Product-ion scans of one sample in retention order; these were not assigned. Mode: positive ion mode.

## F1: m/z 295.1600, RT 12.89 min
Mass|rel. int.
237.1165|100
179.0729|95
295.1592|28
293.1476|23
238.1210|21
123.0453|19
235.0991|19
207.1046|15
293.1795|15
195.1045|14
235.1384|12
180.0762|10
123.0843|8
221.1233|7

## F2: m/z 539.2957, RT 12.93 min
Mass|rel. int.
123.0451|100
237.1165|65
235.1376|64
179.0724|52
539.2964|51
181.0887|50
295.1602|49
295.1213|45
195.1049|43
221.1199|43
223.0998|43
537.2866|39
193.0901|35
293.1445|33

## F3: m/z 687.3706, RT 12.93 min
Mass|rel. int.
123.0447|100
209.0842|68
329.1660|67
237.1167|65
255.1286|65
137.0605|62
197.0828|61
685.4556|50
181.0889|50
385.1946|46
195.1049|45
369.1988|39
341.1700|39
183.0671|37

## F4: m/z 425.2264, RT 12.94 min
Mass|rel. int.
237.1166|100
123.0443|76
181.0881|61
209.0840|58
195.1045|56
423.2434|52
295.1616|51
423.2123|40
183.0667|37
221.1199|37
255.1255|34
425.2246|33
179.0716|32
251.0970|31

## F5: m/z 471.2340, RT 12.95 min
Mass|rel. int.
123.0443|100
209.0836|84
181.0887|48
267.1272|35
325.1711|34
255.1279|30
469.2546|30
197.0829|28
223.1004|27
193.0892|24
281.1441|24
341.1652|24
179.0723|21
207.1053|21

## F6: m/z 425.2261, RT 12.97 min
Mass|rel. int.
237.1166|100
123.0436|66
181.0880|59
195.1029|52
209.0829|51
179.0734|48
295.1610|47
425.2260|46
179.1100|36
251.1304|32
223.1009|31
235.1358|31
423.2451|31
365.2054|28

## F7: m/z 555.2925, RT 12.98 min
Mass|rel. int.
123.0448|100
181.0885|74
237.1170|67
295.1593|51
255.1263|45
209.0836|44
197.0840|43
555.2941|43
195.1030|42
193.0888|41
251.1332|34
137.0600|31
553.3060|29
179.0720|28

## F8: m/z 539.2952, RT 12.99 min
Mass|rel. int.
123.0449|100
237.1159|77
293.1445|58
295.1597|54
181.0882|53
195.1070|47
209.0840|44
223.0983|40
539.2994|37
537.2734|34
311.1531|30
253.1111|30
179.0718|29
211.1004|28

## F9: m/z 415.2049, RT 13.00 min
Mass|rel. int.
209.0825|100
123.0438|61
223.0994|37
267.1286|25
197.0829|25
255.1265|24
137.0599|24
239.0951|17
181.0878|16
179.0726|16
253.1512|15
211.0960|13
195.1032|13
283.1252|12

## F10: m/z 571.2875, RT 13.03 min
Mass|rel. int.
329.1654|100
123.0448|93
181.0884|77
237.1166|74
255.1278|71
209.0833|71
197.0837|65
195.1027|58
267.1271|54
223.1000|51
253.1109|43
193.0870|41
325.1716|39
137.0606|39

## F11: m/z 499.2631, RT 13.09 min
Mass|rel. int.
123.0444|100
237.1152|75
255.1270|65
181.0882|60
295.1609|54
195.1033|49
197.0839|46
235.1369|44
179.0710|41
193.0881|38
251.1324|37
137.0590|36
497.2803|35
223.0990|32

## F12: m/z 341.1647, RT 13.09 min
Mass|rel. int.
209.0833|100
183.0660|48
341.1635|48
123.0429|19
193.0862|19
339.1504|14
223.0998|13
139.0777|13
255.1281|13
195.1030|13
265.1101|12
197.0858|12
179.0696|11
181.0874|11

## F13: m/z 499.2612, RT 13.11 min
Mass|rel. int.
123.0443|100
181.0861|71
237.1140|68
255.1251|63
137.0605|63
195.1019|46
251.1311|45
497.2803|43
197.0816|40
295.1568|40
223.0986|39
209.0831|35
235.1356|35
499.2650|33

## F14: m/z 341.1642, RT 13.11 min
Mass|rel. int.
209.0830|100
183.0661|56
341.1664|31
123.0438|29
210.0857|26
339.1862|26
181.0862|22
235.1342|18
339.1512|18
255.1243|16
123.0822|16
211.0966|16
163.0753|15
121.0647|14

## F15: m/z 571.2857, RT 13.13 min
Mass|rel. int.
123.0439|100
181.0870|100
329.1626|97
209.0826|75
137.0602|71
255.1258|69
197.0826|54
325.1691|54
251.1315|48
295.1583|47
569.3209|47
211.0987|45
195.1024|45
267.1265|44

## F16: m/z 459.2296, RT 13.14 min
Mass|rel. int.
123.0434|100
255.1249|57
269.1434|44
181.0874|42
197.0805|41
123.0826|40
137.0598|37
183.0654|35
237.1181|33
195.1022|32
193.0875|32
457.2780|30
457.2528|28
209.0802|22

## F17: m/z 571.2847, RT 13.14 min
Mass|rel. int.
123.0437|100
237.1140|66
197.0821|62
209.0827|59
329.1647|54
267.1263|47
181.0867|42
569.3055|41
311.1510|40
137.0588|39
251.1304|38
255.1246|37
295.1563|36
325.1685|35

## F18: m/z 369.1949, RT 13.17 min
Mass|rel. int.
237.1134|100
123.0434|78
209.0817|68
183.0662|46
179.0710|45
181.0868|40
369.1935|38
123.0826|36
121.0640|35
367.1764|34
367.2166|28
179.1069|28
223.0991|27
177.0918|24

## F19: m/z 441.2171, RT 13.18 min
Mass|rel. int.
123.0435|100
237.1133|75
197.0820|57
439.2370|52
209.0831|50
251.1278|49
193.0859|43
179.0717|42
181.0869|39
267.1255|37
223.0987|36
137.0586|36
195.1024|34
255.1253|34

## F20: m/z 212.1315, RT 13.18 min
Mass|rel. int.
110.0980|100
111.0822|71
96.0817|59
152.1092|44
112.0774|38
93.0713|33
91.0564|19
154.0884|18
153.0920|16
212.1342|16
95.0739|14
135.0827|11
123.0824|10
95.0521|9

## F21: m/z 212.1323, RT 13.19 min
Mass|rel. int.
110.0984|100
96.0822|74
111.0825|68
112.0772|48
152.1095|34
93.0712|33
95.0508|21
153.0941|18
135.0830|17
91.0561|16
94.0680|14
212.1339|11
128.1086|10
154.0878|10

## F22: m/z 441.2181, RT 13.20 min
Mass|rel. int.
123.0437|100
237.1138|99
181.0870|66
209.0829|66
439.2377|58
195.1022|57
223.0994|54
295.1565|46
235.1344|40
267.1267|39
179.0720|39
137.0602|39
197.0816|38
255.1240|37

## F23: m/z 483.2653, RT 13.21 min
Mass|rel. int.
123.0433|100
237.1143|63
209.0829|63
181.0875|47
223.0989|29
137.0609|27
481.2747|27
165.0549|27
295.1570|27
195.1035|26
235.1344|25
221.1187|25
351.1823|23
325.1656|22

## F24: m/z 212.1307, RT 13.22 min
Mass|rel. int.
110.0978|100
111.0816|72
96.0821|66
112.0774|46
93.0709|31
153.0933|21
152.1087|21
154.0880|20
91.0561|17
108.0815|17
137.0983|16
135.0806|13
95.0720|12
94.0658|11

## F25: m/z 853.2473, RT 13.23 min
Mass|rel. int.
853.2488|100
226.9554|29
820.2220|17
144.0783|13
133.0888|11
820.4800|11
850.2247|10
188.1047|9
851.1570|9
177.1140|9
89.0608|8
850.4917|8
819.9722|7
837.0851|7

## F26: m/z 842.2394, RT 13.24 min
Mass|rel. int.
226.9547|100
842.2391|77
362.9318|38
430.9198|22
188.1055|18
158.9671|17
166.0911|15
133.0876|15
809.2178|14
840.2787|13
144.0792|13
294.9449|11
89.0613|8
177.1126|8

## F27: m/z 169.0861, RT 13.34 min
Mass|rel. int.
84.9601|100
123.0797|23
109.0640|16
157.0172|9
116.9694|8
146.9751|8
72.9363|8
90.9027|7
102.9703|6
79.0536|6
81.0689|5
117.9577|5
83.9275|5
127.0061|5

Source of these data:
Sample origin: Homo sapiens
MS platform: maXis
Sample: material: feces (swab extract); extract: 90% ethanol, resuspended in 50% methanol; method: C18 RP-UHPLC, positive ESI, Bruker maXis Impact HD
Study: feeding study
Repository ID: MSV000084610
